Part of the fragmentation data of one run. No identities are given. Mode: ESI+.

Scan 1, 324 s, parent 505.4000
strong (>30%): 59.0629 429.3733
medium (5-30%): 165.0905 203.1250 352.3591 427.3769 485.4368 505.3969
weak (<5%): 303.2378 315.2502 411.3548 429.2332 444.3931 485.2177 485.3088 485.3324 485.3771

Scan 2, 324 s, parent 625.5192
strong (>30%): 429.3731 505.3996 505.4423 625.5242
medium (5-30%): 59.0625 203.1311 339.2892 339.3038 352.3552 427.3737 470.3753 485.3531 517.3475 534.4577
weak (<5%): 119.0845 121.1025 135.1159 165.0910 269.2231 289.2161 315.2628 359.2852 444.3969 485.2835 485.3266 485.3996 485.4252 485.4504 505.3259 517.4319 534.2996 534.3603 534.3740 534.3849 534.4881 534.5389

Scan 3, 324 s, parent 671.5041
strong (>30%): 119.0849 429.3749 505.4442 625.5171 654.4518
medium (5-30%): 120.0900 339.2897 352.3535 427.3790 505.4039 534.4373 534.4597 625.3149 654.5253 671.4943
weak (<5%): 117.0694 135.0791 203.1300 265.2548 385.2998 429.2522 470.3788 475.2968 485.2913 485.3229 485.3483 485.4155 505.3354 517.3367 520.3609 534.3774 625.4316 625.5956 636.4333 653.4164

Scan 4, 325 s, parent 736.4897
strong (>30%): 184.0728 728.5264
medium (5-30%): 625.5228 654.4454 671.4774
weak (<5%): 429.3750 595.4744

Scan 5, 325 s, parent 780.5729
strong (>30%): 184.0728 728.5236
medium (5-30%): 595.4708 625.5251 654.4463 736.5276
weak (<5%): 505.4167 669.4635 671.4854

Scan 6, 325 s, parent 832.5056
strong (>30%): 601.5212 645.4890 728.5159 780.5491 786.5166 832.5017
medium (5-30%): 184.0722 736.5072
weak (<5%): 207.9982 625.5185 647.5037 654.4435 671.4707 736.5442

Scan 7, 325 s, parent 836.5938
strong (>30%): 601.5208 645.4897 651.5316 728.5242 786.5143 832.5122
medium (5-30%): 184.0721 625.5229 778.5391 780.5507
weak (<5%): 207.9975 595.4768 624.5027 647.5019 650.5240 654.4500 671.4641 695.4951 736.4860 736.5214 736.5580

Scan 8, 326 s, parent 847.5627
strong (>30%): 601.5192 645.4911 651.5331 728.5286 786.5173 832.5169 836.5447
medium (5-30%): 184.0731 219.1752 552.3469 647.4996 695.5020 778.5380 780.5295 780.5701 830.5410 832.5900
weak (<5%): 207.9994 595.4658 625.5352 649.5125 650.5222 654.4504 736.5004 770.5067 774.4551 815.4072 832.6143 836.6927

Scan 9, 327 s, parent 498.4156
strong (>30%): 149.0236 165.0919 429.3788 469.3365
medium (5-30%): 211.0971 264.2704 447.3435 452.4554 463.3817 464.4408 464.4631 481.4168 498.4101
weak (<5%): 137.0961 191.0701 193.0849 205.0930 252.2674 279.0932 279.1599 329.1741 339.3460 390.9879 447.3936 464.2618 464.3704 469.4034 469.4394

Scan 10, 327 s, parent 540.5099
strong (>30%): 59.0632 149.0222 165.0918 429.3829 463.3744 469.3316
medium (5-30%): 191.1105 193.0914 211.0965 235.0863 252.2747 253.1014 264.2693 279.1602 445.4456 447.3465 447.3706 464.4399 464.4624 469.2422 481.4380 498.3356 498.3763 498.4101 498.4408 523.4066 523.4548 540.5133
weak (<5%): 121.1010 137.0973 177.1100 279.0978 289.1720 289.1991 463.4156 498.2943

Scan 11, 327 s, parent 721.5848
strong (>30%): 184.0734 721.5889
medium (5-30%): 165.0908 463.3813 469.3346 540.5087
weak (<5%): 149.0224 211.0986 264.2718 429.3716 447.3362 464.4405 491.4590 498.3219 498.4165 523.4020 540.4195 540.4500

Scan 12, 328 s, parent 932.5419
strong (>30%): 717.4900 900.5590
medium (5-30%): 841.4839 932.5452
weak (<5%): 695.5110

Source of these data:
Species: Mus musculus
Genotype: wild type
Material: retinal tissue
Time: 1 year old
Project: Metabolomics Workbench ST000682 - GNPS - Retinal tissue knockout to study efflux of cholesterol (AGCA1/G1 double KO - TY and LysM cre) - part II
